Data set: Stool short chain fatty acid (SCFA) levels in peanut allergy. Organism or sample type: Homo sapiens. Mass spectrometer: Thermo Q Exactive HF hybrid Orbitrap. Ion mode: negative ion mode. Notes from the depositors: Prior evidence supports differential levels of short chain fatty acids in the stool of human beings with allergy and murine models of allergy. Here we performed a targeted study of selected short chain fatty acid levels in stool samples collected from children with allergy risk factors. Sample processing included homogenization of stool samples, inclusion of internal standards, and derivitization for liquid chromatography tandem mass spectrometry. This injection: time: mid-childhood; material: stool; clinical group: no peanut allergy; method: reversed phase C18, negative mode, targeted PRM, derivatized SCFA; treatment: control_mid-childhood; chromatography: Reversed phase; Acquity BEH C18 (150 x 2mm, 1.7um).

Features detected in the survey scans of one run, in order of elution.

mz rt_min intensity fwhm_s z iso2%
291.1660 9.28 1.5e6 4 1 2
491.3284 9.28 1.5e6 3 1 3
308.1562 9.28 1.2e6 5 1 3
246.1580 9.28 8.3e5 4 1 8
313.1480 9.28 4.5e5 5 1 -
490.3221 9.28 3.3e5 3 - -
458.0705 9.28 2.3e5 5 1 -
290.1598 9.28 2.0e5 4 - -
363.0964 9.28 1.4e5 5 - -
343.1279 9.28 7.3e4 4 - -
345.0568 9.28 6.6e4 4 - -
375.2236 9.28 5.7e4 4 - -
229.1652 9.28 5.2e4 5 - -
380.0542 9.28 4.2e4 4 - -
390.0831 9.29 2.5e5 4 1 -
343.1373 9.29 1.2e5 4 - -
343.0591 9.29 9.5e4 5 - -
312.1417 9.29 9.2e4 4 - -
342.0511 9.29 2.9e5 6 - -
344.0489 9.29 1.9e5 5 - -
244.1543 9.30 1.1e7 4 - -
280.1309 9.30 6.3e5 4 - -
360.1568 9.30 5.0e5 5 - -
282.1279 9.30 2.4e5 4 - -
307.1499 9.30 1.7e5 4 - -
242.1765 9.30 1.3e5 4 - -
206.9722 9.30 8.8e4 76 - -
457.0642 9.30 3.5e4 5 - -
321.1766 9.30 3.3e4 4 - -
243.1481 9.30 1.6e6 4 - -
358.1472 9.30 5.6e5 5 - -
207.9307 9.30 5.3e5 15 - -
242.1419 9.30 2.3e5 3 - -
279.1245 9.30 7.6e4 4 - -
352.0801 9.30 5.9e4 5 - -
489.3159 9.30 5.4e4 3 - -
346.0464 9.30 4.4e4 5 - -
341.0447 9.30 3.9e4 6 - -
354.0782 9.30 3.8e4 4 - -
389.0769 9.30 3.3e4 4 - -
